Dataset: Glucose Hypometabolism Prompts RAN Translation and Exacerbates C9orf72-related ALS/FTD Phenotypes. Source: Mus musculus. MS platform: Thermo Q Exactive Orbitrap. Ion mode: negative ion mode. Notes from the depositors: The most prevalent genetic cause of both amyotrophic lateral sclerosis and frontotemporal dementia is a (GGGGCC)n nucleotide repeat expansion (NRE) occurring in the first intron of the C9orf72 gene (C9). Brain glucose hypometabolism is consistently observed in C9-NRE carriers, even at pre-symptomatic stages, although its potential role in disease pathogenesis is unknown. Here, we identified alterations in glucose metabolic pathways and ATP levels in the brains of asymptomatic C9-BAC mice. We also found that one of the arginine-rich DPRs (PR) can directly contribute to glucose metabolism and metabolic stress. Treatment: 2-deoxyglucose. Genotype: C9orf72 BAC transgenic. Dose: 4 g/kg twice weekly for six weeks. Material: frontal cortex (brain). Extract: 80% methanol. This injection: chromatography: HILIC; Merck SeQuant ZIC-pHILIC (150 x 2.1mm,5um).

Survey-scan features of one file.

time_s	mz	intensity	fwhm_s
913	190.948	9.3e4	10
913	125.900	5.1e4	18
913	332.960	2.3e4	12
914	310.978	3.2e4	15
914	191.002	3.1e4	38
914	112.015	2.6e4	152
914	262.056	2.5e4	14
914	273.023	2.3e4	24
915	273.010	4.4e4	21
915	449.951	4.0e4	23
915	135.031	3.9e4	33
915	451.948	3.4e4	22
917	130.051	1.6e5	142
917	132.982	3.9e4	31
917	179.045	3.3e4	258
917	190.659	3.0e4	38
917	296.990	2.5e4	32
918	112.985	3.1e5	12
918	122.025	2.1e5	152
918	213.001	5.6e4	19
918	234.158	2.4e4	138
918	298.931	2.2e4	13
919	191.010	2.7e5	29
919	450.948	1.6e5	22
919	119.030	3.9e4	19
920	371.974	2.3e5	42
920	293.997	2.2e5	42
920	191.008	1.0e5	28
920	374.966	6.2e4	23
920	149.024	4.0e4	257
920	217.016	2.9e4	17
920	218.006	2.7e4	49
922	174.992	8.3e4	281
922	154.051	4.4e4	305
922	191.046	2.9e4	14
922	190.990	2.5e4	31
922	133.041	2.0e4	188
923	191.091	1.3e5	22
923	157.014	3.9e4	20
923	432.937	2.0e4	8
924	175.024	3.3e5	15
924	139.015	5.4e4	160
924	444.069	3.5e4	14
924	199.097	2.4e4	218
924	128.040	2.2e4	45
926	191.087	1.2e5	23
926	135.031	3.9e4	13
926	223.024	3.5e4	15
926	217.016	2.0e4	29
927	125.900	5.8e4	15
927	391.021	3.7e4	263
928	112.999	2.4e5	8
928	191.034	6.0e4	34
928	139.051	3.0e4	256
928	111.028	2.1e4	294
928	152.046	2.0e4	19
929	112.985	3.1e5	133
931	125.900	4.8e4	11
931	209.008	3.3e4	20
931	156.078	2.1e4	15
932	462.066	2.8e5	14
932	192.066	2.2e4	147
932	369.198	2.0e4	15
933	131.082	1.6e5	20
933	190.952	9.8e4	14
933	271.081	5.1e4	19
933	213.026	4.4e4	252
934	174.101	4.1e4	20
934	484.048	3.9e4	18
934	152.072	3.3e4	134
934	318.511	2.8e4	17
934	172.061	2.2e4	79
936	255.107	1.6e5	24
936	269.518	5.3e4	13
936	293.063	4.1e4	22
936	260.513	2.3e4	15
936	638.030	2.0e4	11
937	308.507	7.8e4	13
937	337.110	3.9e4	24
937	338.988	3.5e4	62
937	157.062	2.5e4	109
938	119.001	2.0e4	8
939	159.985	9.8e4	14
941	284.267	2.4e4	34
941	118.918	2.0e4	107
942	125.900	3.7e4	8
942	342.960	2.9e4	12
942	138.031	2.7e4	84
942	348.912	2.5e4	23
943	320.978	2.3e5	14
943	191.012	1.6e5	14
943	135.031	4.1e4	70
945	119.039	3.1e4	23
945	153.055	2.2e4	124
946	98.967	6.9e4	181
947	209.030	2.8e4	60
948	116.035	3.0e5	143
948	161.009	1.3e5	14
948	330.901	3.8e4	34
948	119.030	3.2e4	14
948	312.891	2.9e4	28
950	484.879	4.1e4	42
951	154.965	1.7e5	23
951	406.902	1.5e5	137
951	125.900	2.9e4	14
954	234.913	4.5e4	34
954	155.071	2.8e4	257
955	407.902	3.4e4	65
955	119.001	2.0e4	16
955	295.995	2.0e4	14
958	432.125	1.0e5	13
958	254.960	2.2e4	169
959	89.046	2.3e4	85
960	116.983	7.2e4	39
962	223.025	3.9e4	12
962	262.953	2.8e4	44
963	404.131	8.6e4	16
964	125.900	4.1e4	11
966	197.009	2.8e4	55
966	138.031	2.1e4	107
967	179.035	4.4e4	256
968	189.004	3.7e4	13
970	88.040	1.6e5	125
970	390.115	3.1e4	19
971	579.026	5.7e4	15
974	100.985	5.2e4	111
974	139.007	2.9e4	114
975	294.029	2.0e4	15
976	85.029	2.1e5	16
976	125.900	3.5e4	31
979	237.007	2.5e5	13
979	119.039	3.7e4	86
979	204.970	3.2e4	97
982	141.011	3.1e4	59
983	119.037	1.0e5	5
983	210.931	8.4e4	105
983	128.038	6.6e4	5
983	260.975	5.6e4	169
983	119.030	3.7e4	13
983	133.052	2.6e4	81
987	248.023	4.3e4	33
990	112.999	2.5e5	121
991	208.934	2.3e5	107
992	174.954	1.2e5	107
992	286.912	6.3e4	90
992	364.960	3.3e4	100
994	119.030	3.7e4	34
994	209.934	2.7e4	98
995	292.891	3.4e4	110
995	89.027	2.6e4	23
996	310.902	7.8e4	106
996	158.993	6.6e4	14
996	233.978	5.1e4	102
998	235.953	3.4e5	82
998	288.909	3.3e4	89
998	237.950	2.9e4	73
999	232.924	2.5e5	97
1000	154.947	1.2e5	100
1000	125.900	2.2e4	12
1000	89.002	2.0e4	59
1009	345.015	2.9e4	74
1009	223.025	2.9e4	15
1009	180.030	2.4e4	260
1010	141.022	2.9e4	97
1010	314.930	2.7e4	72
1010	391.908	2.4e4	72
1010	286.974	2.0e4	96
1011	313.931	1.5e5	80
1011	292.946	8.8e4	84
1011	233.924	4.1e4	96
1013	125.900	3.9e4	14
1013	236.953	3.8e4	82
1013	143.021	3.8e4	103
1013	119.041	2.1e4	65
1014	116.972	4.5e4	105
1017	234.976	3.9e4	100
1018	263.012	4.5e4	96
1018	127.001	3.0e4	92
1019	181.009	8.5e4	98
1021	387.026	3.8e4	84
1021	145.087	2.0e4	96
1022	89.023	7.9e4	35
1022	282.957	4.4e4	112
1022	291.027	3.4e4	209
1025	237.004	2.8e4	16
1026	434.928	2.6e4	86
1026	187.061	2.0e4	144
1028	121.031	3.2e5	330
1028	125.900	2.9e4	31
1029	191.056	7.2e4	320
1029	305.023	6.8e4	90
1029	246.981	5.8e4	98
1029	388.891	3.5e4	119
1030	141.011	3.1e4	58
1030	97.029	2.0e4	94
1032	209.009	2.6e5	14
1032	328.984	2.9e4	88
1033	237.124	5.7e4	200
1033	452.938	2.6e4	78
1034	142.996	6.9e4	106
1034	239.140	2.8e4	139
1036	174.962	2.5e4	110
1037	223.020	1.7e5	106
1037	125.044	3.7e4	297
1037	119.030	2.8e4	22
1037	196.970	2.0e4	109
1038	172.970	4.2e4	77
1042	273.883	6.5e4	66
1042	292.958	5.3e4	150
1042	180.017	3.9e4	88
1044	173.957	1.7e5	107
1044	192.911	5.9e4	65
1044	488.905	2.3e4	35
1045	272.883	2.9e5	70
1045	350.860	6.2e4	69
1045	250.947	4.1e4	119
1045	141.011	2.7e4	22
1046	302.051	1.3e5	12
1046	170.997	8.3e4	109
1046	202.943	3.8e4	23
1046	342.044	3.6e4	11
1046	229.954	3.3e4	26
1046	274.880	2.7e4	66
1046	234.921	2.5e4	84
1048	115.040	2.4e5	252
1048	195.906	1.5e5	70
1048	136.040	8.1e4	323
1048	328.925	8.0e4	167
1048	123.056	7.0e4	324
1048	150.056	3.9e4	292
1048	117.929	3.7e4	54
1048	119.030	2.9e4	7
1049	222.028	6.5e4	126
1049	89.002	2.3e4	32
1049	152.046	2.1e4	111
1049	119.000	2.0e4	18
1050	299.001	5.8e4	65
1050	196.903	3.9e4	68
1050	125.900	2.5e4	15
1050	311.901	2.0e4	105
1050	95.980	2.0e4	45
1052	75.009	3.3e5	257
1052	116.928	2.5e5	68
1052	110.025	1.9e5	404
1052	109.041	1.5e5	330
1052	214.981	1.1e5	144
1052	94.030	6.4e4	323
1052	141.023	3.5e4	89
1052	334.969	2.5e4	46
1052	140.072	2.0e4	121
1770	98.025	3.9e4	7
1773	145.963	3.1e4	8
1773	126.964	2.1e4	7
1776	146.966	1.0e5	7
